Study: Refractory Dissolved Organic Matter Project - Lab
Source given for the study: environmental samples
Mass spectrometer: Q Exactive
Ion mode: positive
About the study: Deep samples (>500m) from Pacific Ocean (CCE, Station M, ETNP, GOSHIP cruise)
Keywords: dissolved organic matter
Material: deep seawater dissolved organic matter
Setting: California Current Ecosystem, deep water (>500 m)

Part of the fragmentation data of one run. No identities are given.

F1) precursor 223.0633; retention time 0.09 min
small peaks [≤ 10 %]: 52.9419	63.9939	121.9212	125.8785	177.1255	181.0484	181.0842	181.0992	195.1160	207.0326	216.0145
mid-size peaks [10–50 %]: 163.0745
big peaks [> 50 %]: 223.0619

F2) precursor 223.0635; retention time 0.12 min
small peaks [≤ 10 %]: 97.1237	177.0916
mid-size peaks [10–50 %]: 207.0321
big peaks [> 50 %]: 223.0620

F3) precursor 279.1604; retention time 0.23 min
mid-size peaks [10–50 %]: 80.9466	97.0648	150.1514	167.0322	209.1335	219.1017	251.2850	279.1615
big peaks [> 50 %]: 149.0227

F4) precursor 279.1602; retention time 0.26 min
mid-size peaks [10–50 %]: 59.0433	75.0478	85.8791	87.0570	119.0266	146.0703	149.9892	152.8527	163.0382	167.0327	177.0036	182.8420	196.9061	209.1351	215.1060	219.0989	279.1576
big peaks [> 50 %]: 149.0228

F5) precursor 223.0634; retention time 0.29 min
small peaks [≤ 10 %]: 50.9462	58.0800	65.9937	70.9962	73.9603	85.1185	121.1228	163.0748	171.9822	209.0079
big peaks [> 50 %]: 223.0617

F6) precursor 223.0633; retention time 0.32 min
small peaks [≤ 10 %]: 120.0754	151.1029	156.1987	163.0754	171.0960	177.0907	194.9826	195.0639	205.0490
mid-size peaks [10–50 %]: 135.0796	195.1168	205.0848
big peaks [> 50 %]: 223.0619

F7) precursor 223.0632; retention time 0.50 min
small peaks [≤ 10 %]: 54.9290	74.8794	83.0767	149.0949	173.8365	198.0161
mid-size peaks [10–50 %]: 205.1205
big peaks [> 50 %]: 223.0618

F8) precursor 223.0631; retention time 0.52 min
small peaks [≤ 10 %]: 61.0785	78.9636	81.8840	85.9532	163.0738	177.0525	205.1223	207.0316
big peaks [> 50 %]: 223.0614

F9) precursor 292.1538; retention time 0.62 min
small peaks [≤ 10 %]: 291.1365	291.1726	292.0300	292.0585	292.0911	292.2267
mid-size peaks [10–50 %]: 292.1191
big peaks [> 50 %]: 292.1553	292.1904

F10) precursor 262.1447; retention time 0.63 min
small peaks [≤ 10 %]: 244.1347
big peaks [> 50 %]: 262.1431

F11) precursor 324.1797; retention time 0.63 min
small peaks [≤ 10 %]: 130.0860	274.1289	279.1322	292.1386	293.1449	306.1397	306.1778	307.0945	307.1308	307.1666
big peaks [> 50 %]: 324.1820

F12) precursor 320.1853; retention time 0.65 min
small peaks [≤ 10 %]: 319.1323	319.1689	319.2055	320.0624	320.1146
mid-size peaks [10–50 %]: 320.1507	320.2225
big peaks [> 50 %]: 320.1865

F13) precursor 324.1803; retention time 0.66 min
small peaks [≤ 10 %]: 264.1220	278.1044	292.1389	305.1492	306.0972	306.1372	306.1747	307.1325
big peaks [> 50 %]: 324.1827

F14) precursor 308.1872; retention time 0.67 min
small peaks [≤ 10 %]: 276.1424	290.1005	290.1369	290.1754
big peaks [> 50 %]: 308.1848

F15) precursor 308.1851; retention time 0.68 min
small peaks [≤ 10 %]: 262.1054	276.1437	290.0984	290.1372	290.1784
big peaks [> 50 %]: 308.1867

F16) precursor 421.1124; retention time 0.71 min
small peaks [≤ 10 %]: 285.1137	295.0968	313.1114	329.1113	347.1232	357.1021	359.1166	360.1056	361.0987	361.1741	375.1122	375.1534	377.1247	385.0984	385.1399	403.1511
mid-size peaks [10–50 %]: 403.1078
big peaks [> 50 %]: 421.1125

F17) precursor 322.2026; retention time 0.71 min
small peaks [≤ 10 %]: 258.1130	262.1078	276.0877	276.1247	277.1187	278.1765	290.1034	304.0822	304.1208	305.1144
big peaks [> 50 %]: 322.2018

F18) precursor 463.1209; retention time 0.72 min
small peaks [≤ 10 %]: 57.9709	58.9097	64.0253	91.8663	117.1455	152.8492	198.0497	201.7939	249.9782	280.1695	353.1054	371.1166	399.1174	401.1217	417.1264	419.1316
mid-size peaks [10–50 %]: 445.1144
big peaks [> 50 %]: 463.1238

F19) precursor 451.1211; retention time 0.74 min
small peaks [≤ 10 %]: 80.8776	147.0029	200.0423	240.1476	313.1120	317.1029	320.1305	345.0998	352.7317	405.1272	407.0904	407.1376	415.1144	433.1650	444.7539
mid-size peaks [10–50 %]: 387.1169	433.1121
big peaks [> 50 %]: 451.1254

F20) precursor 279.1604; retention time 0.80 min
mid-size peaks [10–50 %]: 84.9930	88.1028	90.9536	145.1000	145.8094	148.8244	177.0890	219.1010	233.1162	261.1220	262.1076
big peaks [> 50 %]: 149.0228

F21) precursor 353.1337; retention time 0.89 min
small peaks [≤ 10 %]: 279.0982	281.1137	289.0803	289.1178	291.0988	292.0825	293.1143	307.1291	308.1149	309.1108	317.0772	317.1146	318.1009	335.1626
mid-size peaks [10–50 %]: 307.0927	335.0887	335.1252
big peaks [> 50 %]: 353.1365

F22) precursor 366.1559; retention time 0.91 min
small peaks [≤ 10 %]: 305.1150
mid-size peaks [10–50 %]: 275.1012	277.1182	293.1156	303.0968	303.1354	304.1187	321.1447	322.0934	323.1248	331.0932	331.1298	332.1142	350.0877	350.1307
big peaks [> 50 %]: 321.1088	349.1046	349.1422

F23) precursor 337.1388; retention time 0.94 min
small peaks [≤ 10 %]: 263.1035	273.0826	275.1051	275.1415	277.1196	291.0982	291.1320	292.0825	293.1155	293.1530	301.1188	309.1130	319.1654	320.0800	320.1161
mid-size peaks [10–50 %]: 319.0936	319.1299
big peaks [> 50 %]: 337.1419

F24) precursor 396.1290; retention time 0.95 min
mid-size peaks [10–50 %]: 290.1050	291.0968	307.1290	315.0927	319.0941	333.1079	335.1251	337.1043	337.1413	351.0821	353.1743	361.1049	361.1421	362.0858	369.0960	379.1546
big peaks [> 50 %]: 351.1179	379.1163

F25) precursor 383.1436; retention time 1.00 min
mid-size peaks [10–50 %]: 182.0804	233.0822	291.0959	309.1104	319.0908	319.1283	320.1155	323.0881	323.1243	337.1418	338.1265	347.0886	347.1250	366.0844	366.1214
big peaks [> 50 %]: 337.1041	365.0972	365.1350

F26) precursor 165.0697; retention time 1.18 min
small peaks [≤ 10 %]: 109.0645	119.0851	123.0793	137.0589	137.0955	141.9778	147.0799
big peaks [> 50 %]: 165.0688

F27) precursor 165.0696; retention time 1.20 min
small peaks [≤ 10 %]: 119.0847	123.0795	137.0583	137.0952	147.0801
big peaks [> 50 %]: 165.0690

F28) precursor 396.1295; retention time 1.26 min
mid-size peaks [10–50 %]: 130.9430	279.0966	305.1112	307.1294	333.1062	334.0912	335.1255	336.0723	337.1019	343.0855	351.1561	352.1015	361.1010	361.1385	379.1549	380.1000
big peaks [> 50 %]: 351.1197	379.1118

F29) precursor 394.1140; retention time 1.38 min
mid-size peaks [10–50 %]: 315.1386	321.1082	331.0912	331.1289	332.1153	333.1061	333.1435	335.0880	335.1239	349.1022	350.1258	359.0844	359.1248	363.1206	378.1188
big peaks [> 50 %]: 349.1404	377.0946	377.1330

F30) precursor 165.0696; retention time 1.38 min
small peaks [≤ 10 %]: 94.9648	109.0636	119.0847	123.0795	137.0589	137.0949	141.0646	147.0428	147.0790
big peaks [> 50 %]: 165.0688

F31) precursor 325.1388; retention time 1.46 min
small peaks [≤ 10 %]: 236.0926	237.1127	261.0876	261.1262	262.1076	263.1035	265.1193	279.0987	279.1352	280.1164	289.1186	290.1034	297.1122	308.0780	308.1131
mid-size peaks [10–50 %]: 307.0942	307.1300
big peaks [> 50 %]: 325.1417

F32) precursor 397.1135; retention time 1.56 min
small peaks [≤ 10 %]: 290.1011	307.1291	333.1420	336.1087
mid-size peaks [10–50 %]: 291.0894	305.1077	319.0896	333.1079	334.0923	335.1239	337.1022	361.1013	361.1388	379.1511	380.1323
big peaks [> 50 %]: 351.1181	379.1125	397.1190

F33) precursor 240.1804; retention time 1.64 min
mid-size peaks [10–50 %]: 91.8705	142.1038	149.9210	181.9438	184.0748	195.1010	212.0700	212.1072	229.8339
big peaks [> 50 %]: 89.0595	133.0852	180.1012	194.0803	194.1152	195.1222	222.0745	222.1110	222.1483

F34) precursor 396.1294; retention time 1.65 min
mid-size peaks [10–50 %]: 319.0934	323.1251	333.1088	333.1473	334.0947	335.1258	336.1096	337.1039	337.1405	351.1579	352.1037	361.1046	361.1414	380.0971	380.1379
big peaks [> 50 %]: 351.1187	379.1116	379.1559

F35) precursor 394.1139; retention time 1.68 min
small peaks [≤ 10 %]: 305.1135	321.1044
mid-size peaks [10–50 %]: 303.0941	331.0903	331.1281	332.1164	333.1060	333.1467	335.1223	349.1045	349.1350	351.1570	359.0849	359.1238	377.1701	378.1216
big peaks [> 50 %]: 377.0966	377.1365

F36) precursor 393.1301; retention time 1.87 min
small peaks [≤ 10 %]: 286.1063	301.1080	319.0867	329.1083	330.0956	331.1280	333.1058	347.1588	348.1095	349.1374	357.1055	357.1425	365.1321	376.1056
mid-size peaks [10–50 %]: 347.1219	375.1174	375.1549
big peaks [> 50 %]: 393.1271

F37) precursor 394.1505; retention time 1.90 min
small peaks [≤ 10 %]: 305.1138	315.1353	317.1145	333.1045	350.1257	351.1582
mid-size peaks [10–50 %]: 321.1091	331.0898	331.1283	333.1467	335.1227	349.1005	349.1407	359.1245	377.0974	377.1725	378.1156
big peaks [> 50 %]: 377.1367

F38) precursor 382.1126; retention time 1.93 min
small peaks [≤ 10 %]: 302.1021	319.0894	321.1442	351.1205
mid-size peaks [10–50 %]: 305.1126	319.1286	320.1150	323.1235	337.1046	337.1404	338.1254	347.0879	347.1245	348.1095	365.0979	365.1732	366.1170
big peaks [> 50 %]: 365.1356

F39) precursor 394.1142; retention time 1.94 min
small peaks [≤ 10 %]: 288.1232	351.1546
mid-size peaks [10–50 %]: 317.1108	331.0850	331.1254	332.1102	333.1418	335.1216	349.1003	349.1382	350.1200	359.1232	360.1086	363.1165	377.0949	377.1710	378.1144
big peaks [> 50 %]: 377.1337

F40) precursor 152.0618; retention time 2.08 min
small peaks [≤ 10 %]: 110.0594	124.0754
big peaks [> 50 %]: 152.0613

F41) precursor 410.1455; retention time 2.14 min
mid-size peaks [10–50 %]: 279.1334	305.1136	321.1458	331.1302	333.1090	347.1251	348.1113	349.1421	351.1176	357.1078	365.0981	365.1368	366.1229	375.1173	376.1052	379.1175	393.1750
big peaks [> 50 %]: 393.1283

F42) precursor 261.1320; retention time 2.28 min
mid-size peaks [10–50 %]: 86.0961	187.0741	200.1057	216.1008
big peaks [> 50 %]: 173.0949	187.1105	201.0897	215.0690	215.1026	233.0927	233.1302	243.0764	243.1102	244.0956

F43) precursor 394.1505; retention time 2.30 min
small peaks [≤ 10 %]: 288.1225	351.1561
mid-size peaks [10–50 %]: 313.1080	317.1112	331.1286	332.1116	333.1440	335.1227	349.1014	349.1393	350.1201	359.1233	360.1083	363.1205	377.0968	377.1717	378.1153
big peaks [> 50 %]: 377.1346

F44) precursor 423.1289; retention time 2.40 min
small peaks [≤ 10 %]: 316.1183	331.1255	333.1450	341.1066	345.1045	349.1412	359.1603	377.1724	391.1107
mid-size peaks [10–50 %]: 359.1228	361.1377	363.1205	377.1347	387.1132	387.1623	405.1742
big peaks [> 50 %]: 405.1299	423.1301

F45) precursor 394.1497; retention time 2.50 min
small peaks [≤ 10 %]: 303.1237	351.1583
mid-size peaks [10–50 %]: 313.1084	317.1115	321.1066	331.1253	332.1136	333.1430	335.1238	349.0994	349.1386	350.1219	359.1231	363.1179	377.0942	377.1719	378.1201
big peaks [> 50 %]: 377.1349

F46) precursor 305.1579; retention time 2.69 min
mid-size peaks [10–50 %]: 213.0909	216.1014	231.0974	245.0913	259.1432	260.0912	260.1280	261.1248	261.1589	273.0872	273.1227	277.1543	287.0657	288.1217
big peaks [> 50 %]: 259.1055	277.1196	287.1014	287.1371

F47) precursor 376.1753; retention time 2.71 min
small peaks [≤ 10 %]: 312.0880	314.1425	315.1342	316.1223	330.1003	330.1380	331.1309	332.1577	340.1241	344.1198	344.1837	348.1500	358.0945	358.1722	359.1239	359.1613
mid-size peaks [10–50 %]: 358.1354
big peaks [> 50 %]: 376.1765

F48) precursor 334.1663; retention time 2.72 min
small peaks [≤ 10 %]: 246.1134	256.0966	260.1281	270.1107	272.1289	274.1031	288.0896	288.1235	288.1629	289.1175	298.1077	306.1310	316.0841	316.1211	316.1568	317.1143	317.1491
big peaks [> 50 %]: 334.1659

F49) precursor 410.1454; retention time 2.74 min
mid-size peaks [10–50 %]: 305.1115	319.1299	329.1044	333.1056	337.1404	347.1195	351.1189	351.1564	361.1040	365.1751	366.1171	375.1148	375.1608	379.1126	379.1546
big peaks [> 50 %]: 365.1348	393.1255	393.1729

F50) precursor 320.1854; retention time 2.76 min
small peaks [≤ 10 %]: 178.0860	230.1188	246.1125	256.0960	260.0907	260.1300	274.1098	274.1459	275.1034	275.1399	276.1249	276.1627	292.1175	302.1020	302.1436	302.1782	303.1329
big peaks [> 50 %]: 320.1881

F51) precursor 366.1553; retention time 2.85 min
small peaks [≤ 10 %]: 293.1129	305.1486	306.1359	317.1160
mid-size peaks [10–50 %]: 289.1206	303.1318	307.1298	321.1090	321.1460	322.1257	331.1299	332.1082	335.1266	349.1023	349.1793	350.1226	366.1580
big peaks [> 50 %]: 349.1411

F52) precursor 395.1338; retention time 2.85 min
mid-size peaks [10–50 %]: 303.1283	313.1046	317.1111	331.1255	332.1147	333.1442	335.1236	345.1071	349.0994	349.1398	350.1250	359.1199	359.1598	363.1201	363.1568	377.1732	378.1157
big peaks [> 50 %]: 377.1352

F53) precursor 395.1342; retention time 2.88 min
mid-size peaks [10–50 %]: 303.1288	317.1083	321.1067	331.1254	332.1116	333.1481	334.1266	335.1245	345.1081	350.1220	351.1525	359.1235	359.1568	363.1183	363.1566	377.1725
big peaks [> 50 %]: 349.1396	377.1334

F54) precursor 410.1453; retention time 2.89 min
mid-size peaks [10–50 %]: 319.1236	321.1456	329.1027	333.1078	337.1409	347.1226	351.1206	351.1571	361.1048	365.1331	365.1768	375.1145	375.1610	379.1119	379.1505	394.1509
big peaks [> 50 %]: 393.1264	393.1725

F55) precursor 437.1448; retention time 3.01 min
small peaks [≤ 10 %]: 327.1247	331.1220	345.1398	355.1205	357.1418	359.1186	375.1526	387.1197	401.1757	405.1237	405.1662
mid-size peaks [10–50 %]: 373.1353	377.1343	391.1498	401.1294	419.1401	419.1822
big peaks [> 50 %]: 437.1447

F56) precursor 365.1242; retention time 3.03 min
mid-size peaks [10–50 %]: 194.1164	291.1315	301.1140	305.1126	305.1488	319.1653	320.1143	321.1437	329.1107	329.1469	333.1087	333.1457	337.1392	346.1293	348.1090
big peaks [> 50 %]: 319.1274	347.1269	347.1553

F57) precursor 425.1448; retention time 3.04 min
small peaks [≤ 10 %]: 315.1242	333.1416	363.1542	375.1177	379.1091	381.1578
mid-size peaks [10–50 %]: 343.1185	347.1260	351.1165	361.1402	362.1234	365.1336	379.1511	389.1314	393.1298	407.1439	407.1913
big peaks [> 50 %]: 425.1457

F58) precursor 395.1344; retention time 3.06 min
mid-size peaks [10–50 %]: 289.1097	303.1281	313.1048	317.1112	321.1087	321.1465	331.1250	332.1145	333.1431	335.1245	345.1090	359.1230	363.1208	363.1586	378.1162
big peaks [> 50 %]: 349.1402	377.1328	377.1747

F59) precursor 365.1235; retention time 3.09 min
mid-size peaks [10–50 %]: 276.1240	291.1340	301.1154	305.1134	305.1508	319.1670	320.1155	320.1495	329.1481	333.1100	333.1469	337.1414	346.1649	348.1109	348.1467
big peaks [> 50 %]: 319.1298	347.1286	347.1573

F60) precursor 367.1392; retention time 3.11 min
small peaks [≤ 10 %]: 317.1134	320.1506
mid-size peaks [10–50 %]: 289.1181	293.1153	303.1245	304.1201	307.1293	321.1088	321.1465	322.1248	331.1257	335.1260	335.1645	348.1472	349.1037	349.1788	350.1211
big peaks [> 50 %]: 349.1413
